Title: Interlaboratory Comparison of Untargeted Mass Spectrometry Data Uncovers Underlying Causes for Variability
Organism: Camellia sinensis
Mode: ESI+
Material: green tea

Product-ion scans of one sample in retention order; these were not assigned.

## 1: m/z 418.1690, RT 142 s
139.039 (4), 177.055 (4), 205.050 (18), 206.055 (2), 217.048 (2), 229.051 (3), 250.108 (100), 251.111 (16), 252.113 (3), 262.108 (17), 263.111 (3), 274.107 (6), 327.086 (9), 328.091 (2), 355.081 (7), 400.139 (18), 401.142 (6)

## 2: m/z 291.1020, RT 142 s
123.045 (45), 123.077 (2), 124.048 (4), 139.040 (100), 139.075 (5), 140.043 (8), 147.045 (16), 151.040 (3), 161.060 (2), 163.040 (2), 165.056 (21), 166.059 (2), 169.050 (3), 179.071 (2), 207.066 (14), 249.076 (3), 273.076 (3)

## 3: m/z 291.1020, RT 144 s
123.045 (46), 124.049 (4), 139.040 (100), 139.073 (2), 140.043 (9), 147.045 (17), 151.039 (4), 161.061 (3), 163.039 (3), 165.055 (22), 166.060 (2), 169.050 (3), 181.050 (2), 207.066 (16), 249.076 (3), 273.076 (3)

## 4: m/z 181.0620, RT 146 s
56.942 (4), 95.974 (7), 97.970 (100), 98.963 (11), 98.974 (3), 99.972 (3), 100.934 (6), 100.957 (6), 113.964 (7), 135.044 (6), 138.998 (4), 139.039 (6), 139.092 (4), 141.959 (48), 142.962 (4), 153.052 (5), 163.038 (17), 165.022 (7)

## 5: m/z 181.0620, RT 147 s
56.941 (6), 95.974 (9), 97.970 (100), 98.962 (17), 98.971 (8), 99.972 (4), 100.932 (13), 100.957 (4), 113.964 (11), 139.000 (3), 139.039 (22), 141.959 (45), 142.959 (3), 151.046 (3), 153.058 (6), 163.040 (9), 165.020 (5), 181.066 (28)

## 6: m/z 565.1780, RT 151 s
379.082 (25), 391.082 (17), 409.092 (66), 410.095 (17), 427.103 (100), 428.106 (24), 445.109 (15), 457.112 (14), 475.115 (14), 481.114 (33), 493.114 (16), 499.124 (33), 511.124 (70), 512.127 (21), 529.134 (52), 530.138 (16), 547.145 (36), 548.148 (11)

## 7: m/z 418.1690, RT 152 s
139.041 (3), 177.053 (3), 205.049 (17), 250.108 (100), 251.110 (14), 262.108 (9), 274.107 (3), 327.088 (4), 355.081 (3), 400.138 (16), 401.139 (3)

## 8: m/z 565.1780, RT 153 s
325.070 (11), 379.081 (29), 391.082 (20), 409.092 (71), 410.095 (18), 427.103 (100), 428.106 (24), 445.110 (14), 457.114 (15), 481.112 (35), 482.114 (11), 493.113 (13), 499.123 (32), 511.124 (76), 512.127 (23), 529.135 (51), 530.136 (17), 547.146 (33)

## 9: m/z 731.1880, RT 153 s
123.044 (33), 127.040 (48), 139.040 (40), 151.039 (19), 163.040 (28), 247.061 (49), 259.060 (18), 271.061 (27), 273.077 (20), 275.056 (40), 287.056 (37), 289.071 (100), 301.069 (46), 409.093 (85), 410.096 (27), 427.103 (34), 443.099 (16), 579.116 (13)

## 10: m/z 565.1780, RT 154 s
379.081 (50), 397.092 (62), 409.092 (72), 415.101 (29), 427.103 (80), 445.111 (57), 451.103 (33), 457.111 (48), 469.114 (68), 481.114 (55), 493.112 (45), 499.123 (58), 511.124 (95), 512.127 (28), 529.135 (100), 530.137 (29), 547.146 (78), 548.148 (27)

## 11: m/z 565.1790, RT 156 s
139.040 (28), 379.080 (58), 397.092 (67), 409.092 (70), 417.117 (42), 421.091 (29), 427.102 (70), 439.101 (35), 445.111 (65), 451.101 (46), 457.112 (72), 469.112 (75), 481.112 (50), 493.114 (53), 499.125 (56), 511.124 (83), 529.135 (100), 547.145 (81)

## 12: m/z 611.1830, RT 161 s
85.029 (11), 139.041 (30), 140.045 (5), 153.019 (15), 163.040 (12), 250.112 (6), 262.109 (9), 287.055 (32), 288.060 (5), 303.052 (100), 304.047 (7), 395.074 (5), 425.087 (6), 449.110 (13), 543.098 (9), 577.139 (5), 593.121 (6), 594.128 (5)

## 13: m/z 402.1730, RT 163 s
123.045 (4), 177.055 (4), 205.050 (18), 229.049 (3), 250.108 (100), 251.111 (14), 262.108 (13), 263.112 (2), 274.108 (5), 311.092 (5), 339.087 (4), 384.146 (16), 385.148 (4)

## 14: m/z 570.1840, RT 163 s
139.038 (7), 177.056 (2), 205.050 (10), 238.112 (3), 250.108 (100), 251.111 (18), 262.108 (56), 263.058 (3), 263.112 (8), 274.111 (2), 282.098 (3), 355.082 (3), 400.140 (21), 401.142 (9)

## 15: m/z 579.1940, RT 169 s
127.040 (7), 139.040 (18), 271.058 (9), 283.057 (6), 287.055 (7), 289.067 (8), 313.071 (35), 314.076 (6), 337.073 (19), 367.082 (17), 379.082 (10), 397.091 (17), 409.091 (19), 415.103 (37), 416.104 (7), 427.103 (7), 433.113 (100), 434.114 (31)

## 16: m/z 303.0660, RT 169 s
111.009 (7), 123.045 (2), 133.028 (5), 139.040 (7), 151.042 (4), 153.019 (33), 153.055 (4), 154.024 (3), 161.023 (5), 177.053 (6), 179.034 (100), 180.037 (9), 181.043 (3), 192.995 (11), 203.033 (11), 269.044 (4), 287.055 (23)

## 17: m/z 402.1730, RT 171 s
123.046 (4), 177.056 (4), 205.050 (16), 206.053 (2), 217.051 (2), 229.049 (3), 250.108 (100), 251.112 (16), 252.113 (2), 262.108 (15), 274.108 (5), 311.092 (7), 339.085 (3), 384.145 (19), 385.148 (6)

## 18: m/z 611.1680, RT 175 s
85.027 (7), 97.031 (5), 129.054 (6), 139.040 (42), 153.018 (17), 250.105 (5), 262.111 (7), 289.070 (10), 303.052 (100), 303.087 (6), 304.044 (10), 304.058 (15), 400.146 (5), 473.079 (5), 496.013 (7), 575.120 (9), 595.152 (5), 611.170 (8)

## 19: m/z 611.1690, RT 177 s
85.026 (13), 123.044 (16), 139.038 (36), 140.041 (7), 163.043 (12), 273.072 (10), 289.082 (7), 303.050 (100), 303.079 (7), 304.053 (22), 305.060 (9), 451.103 (6), 487.092 (6), 489.105 (11), 525.098 (6), 535.130 (7), 593.109 (7), 593.139 (6)

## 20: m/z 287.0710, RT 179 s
123.046 (20), 139.040 (100), 140.044 (7), 147.043 (8), 153.019 (10), 153.055 (5), 163.037 (13), 165.052 (9), 205.047 (10), 206.938 (5), 206.975 (5), 207.068 (11), 231.066 (16), 241.056 (5), 249.048 (6), 258.080 (5), 271.061 (5), 273.078 (7)

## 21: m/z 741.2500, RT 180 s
85.029 (3), 117.056 (2), 129.055 (6), 139.040 (4), 153.017 (2), 163.061 (6), 287.055 (100), 288.056 (16), 289.063 (3), 303.050 (11), 433.119 (2), 435.068 (2), 441.081 (22), 449.110 (8), 453.079 (2), 575.121 (5)

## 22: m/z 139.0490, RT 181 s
60.988 (10), 67.053 (7), 80.974 (29), 86.004 (6), 93.036 (29), 95.050 (12), 97.969 (7), 98.962 (91), 98.984 (100), 100.956 (49), 100.965 (8), 102.013 (99), 108.964 (9), 110.076 (10), 111.046 (47), 115.054 (9), 120.026 (24), 121.029 (43)

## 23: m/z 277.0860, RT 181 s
127.039 (3), 132.051 (2), 139.040 (100), 140.042 (7), 151.039 (13), 163.039 (7), 165.937 (3), 195.935 (3), 201.046 (4), 202.141 (3), 203.067 (2), 203.126 (10), 215.073 (4), 220.156 (3), 231.065 (12), 232.069 (3), 259.059 (10), 259.163 (3)

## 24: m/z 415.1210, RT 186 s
107.052 (18), 123.044 (22), 135.042 (21), 139.039 (100), 153.020 (20), 163.036 (14), 235.060 (27), 249.076 (41), 250.109 (23), 263.048 (15), 277.071 (93), 278.075 (23), 287.057 (27), 341.104 (27), 353.100 (31), 355.051 (19), 397.096 (18), 399.107 (17)

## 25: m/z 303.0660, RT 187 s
123.043 (13), 139.039 (35), 153.021 (7), 163.040 (7), 165.089 (100), 195.100 (43), 207.104 (10), 208.975 (7), 219.028 (10), 229.046 (19), 229.060 (10), 231.066 (10), 247.071 (9), 257.040 (9), 258.053 (8), 265.092 (29), 275.056 (7), 287.053 (9)

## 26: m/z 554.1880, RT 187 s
123.044 (3), 139.042 (2), 153.017 (3), 205.050 (12), 250.108 (100), 251.112 (16), 262.110 (13), 264.085 (2), 273.075 (4), 282.097 (6), 384.131 (3), 384.146 (10), 385.147 (5), 416.130 (4)

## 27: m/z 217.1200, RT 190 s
83.049 (10), 89.061 (4), 101.061 (8), 111.045 (56), 112.048 (4), 113.059 (2), 127.077 (5), 129.055 (5), 155.071 (100), 156.074 (10), 173.081 (66), 174.083 (7), 177.092 (3), 199.097 (7)

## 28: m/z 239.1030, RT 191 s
100.108 (13), 112.956 (18), 147.047 (7), 154.069 (12), 163.074 (100), 164.079 (15), 179.067 (9), 185.067 (8), 210.065 (7), 211.075 (11), 213.088 (8), 225.055 (11)

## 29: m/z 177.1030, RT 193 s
95.971 (25), 97.993 (19), 98.961 (100), 98.984 (25), 117.071 (53), 118.086 (26), 134.097 (17), 137.965 (44), 139.000 (19), 145.028 (18), 147.052 (22), 149.027 (42), 151.040 (44), 151.069 (18), 151.077 (43), 159.046 (21), 162.069 (88), 163.072 (35)

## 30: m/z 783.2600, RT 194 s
85.030 (3), 111.045 (3), 113.063 (2), 129.055 (7), 163.062 (3), 171.066 (15), 172.070 (2), 173.081 (2), 189.076 (16), 287.055 (100), 288.059 (15), 335.133 (3), 433.113 (2), 449.109 (9), 450.111 (2)

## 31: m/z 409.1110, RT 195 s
245.045 (4), 257.045 (100), 258.048 (16), 259.050 (2), 287.053 (3)

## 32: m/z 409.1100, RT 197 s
245.043 (4), 257.045 (100), 258.047 (17), 259.050 (3), 287.056 (3)

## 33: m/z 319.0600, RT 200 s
66.074 (45), 139.044 (84), 153.012 (62), 153.024 (75), 163.075 (100), 165.056 (45), 181.051 (43), 181.084 (45), 192.045 (58), 201.075 (43), 217.055 (94), 237.055 (95), 259.056 (44), 273.013 (37), 273.048 (56), 275.043 (46), 301.019 (60), 301.039 (37)

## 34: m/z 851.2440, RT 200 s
139.043 (28), 153.021 (19), 395.112 (24), 409.088 (15), 411.108 (38), 423.104 (35), 423.121 (12), 517.103 (14), 519.128 (59), 561.130 (40), 563.109 (12), 681.157 (13), 698.165 (13), 699.173 (36), 713.185 (100), 714.187 (45), 715.172 (73), 716.177 (15)

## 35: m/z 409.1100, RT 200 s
245.042 (4), 257.044 (100), 258.049 (16), 273.073 (2), 287.057 (3)

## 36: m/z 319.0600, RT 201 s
137.060 (12), 139.042 (17), 153.021 (29), 162.993 (24), 167.034 (23), 171.008 (25), 172.150 (12), 173.026 (43), 217.053 (100), 223.037 (16), 235.069 (17), 236.041 (12), 244.067 (17), 245.041 (16), 264.061 (13), 273.041 (13), 303.036 (14), 311.126 (15)

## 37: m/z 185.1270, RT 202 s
84.967 (39), 88.022 (82), 98.961 (36), 99.967 (53), 101.953 (41), 115.054 (46), 129.068 (100), 139.047 (49), 143.047 (31), 143.961 (30), 144.057 (61), 145.018 (39), 145.029 (37), 157.067 (43), 159.083 (29), 161.064 (45), 165.983 (29), 166.977 (38)

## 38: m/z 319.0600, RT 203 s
123.046 (13), 139.040 (3), 147.044 (23), 165.053 (18), 166.061 (3), 167.034 (100), 168.038 (8), 179.037 (4), 197.044 (6), 209.045 (3), 279.046 (3)

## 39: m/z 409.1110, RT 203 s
245.044 (2), 257.045 (100), 258.049 (18), 259.051 (3), 287.055 (6), 391.079 (3)

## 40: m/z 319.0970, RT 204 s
123.045 (11), 131.049 (2), 139.039 (4), 147.045 (12), 163.073 (4), 165.056 (18), 166.060 (3), 167.035 (100), 168.038 (11), 179.035 (4), 197.041 (2), 209.045 (3), 279.059 (3), 301.067 (4)

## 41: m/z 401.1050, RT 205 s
139.040 (100), 140.043 (7), 163.040 (3), 167.035 (8), 205.049 (9), 217.050 (6), 229.049 (6), 233.045 (7), 235.061 (69), 236.063 (11), 247.059 (3), 249.038 (6), 257.043 (7), 263.055 (75), 264.057 (11), 313.075 (3), 365.068 (4), 383.077 (4)

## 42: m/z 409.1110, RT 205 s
139.039 (3), 245.045 (2), 257.044 (100), 258.047 (17), 287.054 (5)

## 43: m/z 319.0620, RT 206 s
103.055 (8), 131.049 (100), 163.075 (8), 165.020 (5), 165.053 (12), 167.034 (23), 217.046 (9), 245.037 (7), 273.036 (15), 273.048 (7), 274.041 (5), 283.151 (6), 291.057 (5), 301.028 (9)

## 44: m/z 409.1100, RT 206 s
245.044 (6), 257.046 (100), 258.049 (15), 259.051 (2), 287.056 (4)

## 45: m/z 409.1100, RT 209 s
245.046 (5), 257.045 (100), 258.048 (17), 259.053 (3), 271.058 (2), 287.056 (5), 391.078 (2)

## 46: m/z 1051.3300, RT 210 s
85.029 (4), 127.039 (3), 129.056 (3), 145.050 (7), 147.045 (38), 148.048 (4), 163.061 (4), 165.054 (3), 279.087 (9), 279.110 (3), 291.088 (8), 303.050 (45), 304.054 (7), 309.098 (100), 310.101 (18), 441.139 (16), 442.142 (3), 455.154 (6)

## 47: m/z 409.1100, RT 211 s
121.029 (3), 123.046 (4), 139.040 (4), 245.045 (7), 257.045 (100), 258.047 (16), 287.054 (5)

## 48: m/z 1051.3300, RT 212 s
85.029 (4), 115.036 (3), 145.051 (8), 147.046 (42), 147.067 (4), 148.048 (8), 163.062 (4), 279.090 (6), 287.053 (5), 291.087 (11), 303.049 (34), 309.097 (100), 310.101 (29), 311.098 (4), 433.114 (10), 434.116 (7), 441.141 (12), 455.156 (8)

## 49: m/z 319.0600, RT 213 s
118.084 (42), 123.046 (94), 139.043 (38), 147.044 (60), 151.040 (78), 153.023 (44), 163.047 (38), 163.072 (100), 165.021 (35), 174.016 (54), 193.042 (37), 195.108 (31), 251.125 (32), 258.031 (35), 267.321 (31), 272.998 (32), 275.088 (32), 277.078 (44)

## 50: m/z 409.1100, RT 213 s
245.044 (4), 257.045 (100), 258.049 (18), 287.055 (5), 391.086 (2)

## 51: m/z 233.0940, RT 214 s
110.070 (5), 134.892 (10), 136.931 (11), 138.067 (5), 149.943 (5), 152.905 (45), 165.936 (10), 170.914 (15), 175.921 (59), 177.055 (7), 193.930 (100), 195.087 (12), 195.937 (15), 205.055 (5), 205.081 (5), 215.033 (4), 215.075 (5), 231.067 (26)

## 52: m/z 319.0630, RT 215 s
123.044 (22), 123.117 (8), 134.129 (13), 147.044 (20), 151.037 (9), 151.073 (8), 163.072 (20), 165.045 (8), 165.056 (25), 166.065 (9), 167.035 (100), 181.085 (16), 197.045 (8), 225.116 (7), 245.045 (8), 259.079 (7), 300.899 (13), 301.038 (15)

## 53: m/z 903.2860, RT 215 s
71.049 (3), 85.029 (9), 129.055 (14), 147.045 (73), 147.069 (4), 148.048 (7), 165.055 (3), 291.087 (16), 293.101 (5), 303.050 (21), 304.054 (3), 309.098 (100), 310.100 (18), 311.102 (3), 449.108 (43), 450.112 (11), 455.155 (14), 456.160 (4)

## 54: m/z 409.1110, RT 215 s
245.044 (4), 257.045 (100), 258.048 (15), 259.051 (2), 287.055 (7)

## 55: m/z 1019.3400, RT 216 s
85.030 (5), 115.040 (4), 129.055 (6), 147.045 (63), 148.049 (7), 165.055 (4), 261.080 (4), 279.088 (8), 287.056 (11), 291.087 (10), 293.099 (4), 309.098 (100), 310.099 (15), 433.114 (59), 434.117 (12), 441.142 (14), 455.154 (7), 587.196 (4)

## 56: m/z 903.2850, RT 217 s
85.030 (10), 129.054 (19), 147.045 (97), 147.068 (8), 148.048 (11), 165.056 (4), 291.086 (18), 293.089 (4), 293.109 (4), 303.049 (51), 304.053 (7), 309.097 (100), 310.101 (20), 311.098 (3), 449.108 (85), 450.107 (20), 455.155 (13), 456.160 (7)

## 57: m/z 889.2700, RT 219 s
85.029 (7), 129.055 (17), 147.045 (94), 148.047 (22), 204.086 (5), 279.088 (11), 287.056 (15), 288.055 (6), 291.087 (18), 293.095 (11), 303.049 (77), 304.052 (9), 309.098 (100), 310.103 (40), 433.109 (14), 434.113 (15), 456.157 (8), 597.071 (5)

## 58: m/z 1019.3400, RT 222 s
85.029 (7), 129.056 (9), 147.045 (77), 147.067 (7), 148.049 (9), 163.061 (6), 165.056 (7), 279.086 (11), 287.056 (35), 288.059 (6), 291.085 (9), 293.102 (6), 309.098 (100), 310.101 (15), 433.113 (50), 434.117 (15), 441.140 (12), 455.156 (7)

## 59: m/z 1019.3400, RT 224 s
85.029 (5), 129.057 (8), 147.045 (77), 147.067 (6), 148.047 (10), 165.056 (8), 279.085 (7), 279.106 (4), 287.055 (38), 288.061 (5), 291.083 (7), 293.101 (8), 309.097 (100), 310.104 (16), 433.114 (64), 434.116 (13), 441.137 (10), 455.151 (6)

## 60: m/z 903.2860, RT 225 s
85.031 (9), 127.043 (6), 129.055 (7), 133.049 (4), 145.050 (16), 147.045 (65), 147.066 (5), 148.049 (5), 163.062 (8), 179.055 (4), 287.055 (52), 288.063 (7), 291.094 (13), 303.050 (5), 309.097 (100), 310.100 (17), 449.102 (10), 455.154 (10)

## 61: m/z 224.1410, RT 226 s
58.066 (7), 77.037 (3), 79.056 (8), 91.052 (2), 93.071 (33), 94.075 (2), 97.969 (15), 101.952 (10), 119.050 (5), 121.065 (26), 137.965 (3), 141.935 (5), 141.960 (3), 165.056 (100), 166.057 (9), 168.060 (2), 182.963 (3)

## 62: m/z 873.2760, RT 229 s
85.029 (6), 129.056 (11), 147.045 (81), 147.068 (4), 148.050 (7), 165.056 (6), 261.081 (3), 279.087 (10), 280.088 (3), 287.055 (72), 288.059 (12), 291.090 (13), 293.103 (4), 309.097 (100), 310.098 (14), 441.141 (7), 455.153 (3), 587.196 (4)

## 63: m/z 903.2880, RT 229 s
85.028 (16), 129.056 (17), 147.044 (93), 147.068 (15), 148.051 (16), 163.062 (7), 165.055 (6), 287.046 (5), 287.061 (13), 291.087 (19), 293.099 (8), 303.050 (55), 304.050 (5), 309.098 (100), 310.103 (23), 449.105 (73), 450.109 (18), 455.157 (6)

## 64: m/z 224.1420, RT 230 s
58.064 (3), 60.080 (4), 79.054 (10), 91.057 (3), 93.071 (41), 94.075 (4), 97.970 (12), 101.952 (8), 119.052 (5), 121.066 (35), 141.934 (4), 141.961 (8), 142.975 (2), 163.072 (6), 165.055 (100), 166.058 (14), 167.058 (3), 182.960 (7)

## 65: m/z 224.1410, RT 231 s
58.065 (4), 60.080 (3), 79.054 (10), 93.071 (37), 97.970 (12), 101.951 (15), 113.967 (3), 119.048 (6), 121.066 (35), 122.069 (4), 138.971 (3), 141.938 (4), 141.959 (8), 163.073 (3), 165.056 (100), 166.058 (9), 182.964 (3), 207.039 (5)

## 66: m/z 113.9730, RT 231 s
51.025 (11), 58.066 (27), 59.071 (16), 60.078 (21), 72.932 (100), 72.941 (23), 77.040 (98), 79.056 (11), 83.934 (13), 89.039 (9), 102.055 (24), 113.975 (10)

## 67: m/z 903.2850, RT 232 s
85.029 (4), 129.055 (5), 145.051 (2), 147.045 (51), 147.068 (3), 148.048 (5), 165.055 (6), 287.056 (5), 291.085 (3), 293.102 (2), 303.049 (35), 304.053 (6), 309.099 (21), 310.101 (4), 449.108 (100), 450.110 (22), 451.114 (4), 455.154 (2)

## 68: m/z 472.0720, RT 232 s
136.021 (4), 139.040 (23), 140.043 (3), 147.044 (2), 167.993 (91), 168.996 (9), 169.989 (9), 259.060 (3), 287.056 (9), 288.058 (2), 292.007 (3), 304.010 (32), 305.011 (5), 334.021 (100), 335.022 (20), 336.019 (10), 337.021 (3), 454.043 (16)

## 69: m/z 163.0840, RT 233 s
55.028 (13), 82.040 (4), 83.929 (16), 84.055 (4), 84.937 (5), 84.960 (24), 107.038 (4), 109.052 (12), 117.035 (6), 122.960 (8), 123.958 (12), 124.957 (100), 125.958 (12), 135.044 (14), 136.062 (7), 137.099 (5), 142.970 (7), 145.031 (9)

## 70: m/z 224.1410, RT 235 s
58.066 (3), 60.082 (4), 79.056 (7), 91.056 (8), 93.071 (30), 94.074 (5), 97.971 (13), 101.952 (9), 119.051 (5), 121.065 (35), 137.966 (4), 138.973 (5), 141.961 (2), 142.973 (2), 163.071 (3), 165.056 (100), 166.060 (11), 182.961 (6)

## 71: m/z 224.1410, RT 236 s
58.064 (2), 60.081 (2), 79.054 (8), 93.070 (34), 94.074 (3), 97.970 (12), 99.977 (3), 101.951 (10), 113.965 (2), 119.051 (5), 121.066 (26), 122.069 (6), 137.958 (4), 138.970 (3), 141.958 (6), 165.055 (100), 166.059 (10), 182.964 (3)

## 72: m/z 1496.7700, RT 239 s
138.056 (4), 168.066 (14), 186.076 (3), 204.088 (37), 205.091 (3), 222.098 (12), 279.107 (4), 336.130 (100), 337.133 (15), 350.145 (5), 354.140 (36), 355.143 (5), 437.342 (4), 482.188 (35), 483.191 (7), 500.198 (9), 614.229 (3), 808.483 (5)

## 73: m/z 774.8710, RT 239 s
129.057 (19), 168.066 (53), 204.087 (100), 225.078 (19), 276.015 (19), 332.065 (18), 336.131 (87), 348.037 (23), 354.138 (18), 408.056 (21), 437.333 (19), 465.067 (37), 540.671 (44), 547.675 (35), 597.113 (45), 767.830 (26), 767.856 (24), 768.335 (20)

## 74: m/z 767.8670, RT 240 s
97.029 (7), 115.041 (9), 204.086 (9), 225.073 (5), 243.088 (8), 279.106 (6), 332.066 (29), 336.131 (10), 474.667 (7), 475.148 (15), 540.669 (100), 541.171 (41), 541.675 (19), 542.176 (6), 549.672 (23), 550.171 (10), 581.130 (8), 641.156 (6)
